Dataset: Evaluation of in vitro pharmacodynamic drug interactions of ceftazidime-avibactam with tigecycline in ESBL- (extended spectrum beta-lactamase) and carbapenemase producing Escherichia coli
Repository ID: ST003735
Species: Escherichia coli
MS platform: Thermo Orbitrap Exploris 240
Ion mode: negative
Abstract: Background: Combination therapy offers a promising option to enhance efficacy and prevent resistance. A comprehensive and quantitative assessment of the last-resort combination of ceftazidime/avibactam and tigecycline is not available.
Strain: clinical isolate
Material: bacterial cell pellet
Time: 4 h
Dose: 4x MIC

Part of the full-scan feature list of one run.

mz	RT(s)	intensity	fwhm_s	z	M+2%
554.0067	544	1.3e5	7	-	-
486.0067	544	1.2e5	8	-	-
297.2435	544	9.2e4	3	-	-
241.0807	545	1.9e6	5	1	-
159.0777	545	1.6e6	5	1	-
403.0006	545	8.5e5	24	-	-
427.0191	545	2.6e5	11	-	-
574.9935	545	2.6e5	11	-	-
569.0928	545	2.2e5	5	-	-
410.9879	545	1.4e5	6	-	-
388.9852	545	1.1e5	4	-	-
61.9884	545	1.5e6	11	-	-
141.0138	545	1.2e6	10	-	-
140.9965	545	3.3e5	4	-	-
244.0552	545	2.1e5	6	-	-
300.1179	545	2.1e5	4	-	-
154.0578	545	9.1e4	16	-	-
304.1314	546	2.9e5	4	-	-
206.0388	546	1.2e5	7	-	-
143.0238	546	9.8e4	5	-	-
448.0375	546	9.0e4	9	-	-
141.0209	547	1.1e6	12	-	-
610.0692	547	4.5e5	8	-	-
692.0718	547	2.5e5	8	1	-
111.0201	547	1.1e5	211	-	-
600.0670	547	1.0e5	6	-	-
304.9529	547	8.6e4	4	-	-
611.0405	547	7.5e4	6	-	-
627.0182	547	7.5e4	10	-	-
532.0798	547	9.4e5	8	1	-
364.0608	547	9.1e5	9	-	-
528.0664	547	6.2e5	9	1	-
259.0912	547	6.1e5	7	1	-
614.0826	547	5.6e5	9	1	-
203.0643	547	4.2e5	8	-	-
121.0612	547	2.6e5	12	-	-
778.0882	547	1.9e5	9	-	-
449.0737	547	1.6e5	6	-	-
774.0747	547	1.5e5	7	-	-
176.0097	547	1.0e5	8	-	-
285.0673	547	1.0e5	6	-	-
75.0087	547	8.9e4	7	-	-
466.0511	547	7.5e4	9	-	-
263.1047	548	2.0e6	6	-	-
368.0742	548	1.6e6	8	1	-
450.0771	548	1.4e6	8	1	-
286.0707	548	1.2e6	9	-	-
203.0287	548	1.1e6	10	1	-
446.0637	548	8.8e5	9	1	-
696.0854	548	2.9e5	9	-	-
266.1148	548	1.8e5	7	-	-
354.0584	548	1.4e5	7	-	-
262.1014	548	1.2e5	7	-	-
509.1139	548	1.1e5	5	-	-
284.0303	548	8.6e4	2	-	-
591.1166	548	8.6e4	6	-	-
282.0572	548	7.6e5	8	1	-
76.0315	548	3.2e5	10	-	-
611.0727	548	9.2e4	4	-	-
349.1213	548	8.9e4	4	-	-
860.0910	548	7.7e4	7	-	-
267.1181	549	1.4e6	6	-	-
141.0402	549	5.2e5	5	-	-
74.0248	549	1.8e5	7	-	-
436.0615	549	1.6e5	8	-	-
365.0640	549	1.3e5	9	-	-
142.0233	549	1.2e5	3	-	-
432.0479	549	1.1e5	9	-	-
427.1113	549	1.0e5	8	-	-
345.1079	549	9.8e4	7	-	-
470.9877	549	8.1e4	20	-	-
207.0421	550	1.7e6	9	-	-
518.0642	550	9.4e4	11	-	-
367.0709	550	9.1e4	11	-	-
513.1273	550	8.2e4	6	-	-
186.0386	550	1.8e5	15	-	-
514.0510	550	7.7e4	4	-	-
190.0520	551	2.3e5	17	-	-
180.0232	551	1.4e5	8	-	-
282.2521	552	1.1e5	178	-	-
140.9945	553	4.2e5	3	-	-
61.9885	553	1.2e6	5	-	-
141.0212	553	5.8e5	3	1	-
141.0409	553	3.3e5	4	-	-
74.0248	553	1.7e5	7	-	-
297.2437	553	8.7e4	84	-	-
140.9953	555	2.8e5	4	-	-
158.9892	555	7.8e4	109	-	-
118.0512	555	1.6e6	4	-	-
221.1548	555	1.0e5	22	-	-
258.1824	556	3.2e5	7	1	-
140.9934	556	3.1e5	2	-	-
375.1794	556	1.1e5	19	1	-
61.9884	557	2.0e6	6	-	-
85.0296	557	2.4e5	6	-	-
299.0063	557	2.0e5	47	-	-
130.0875	557	8.7e4	171	-	-
122.0646	557	1.8e6	6	-	-
352.2135	557	2.1e5	24	1	-
253.1447	557	9.4e4	12	-	-
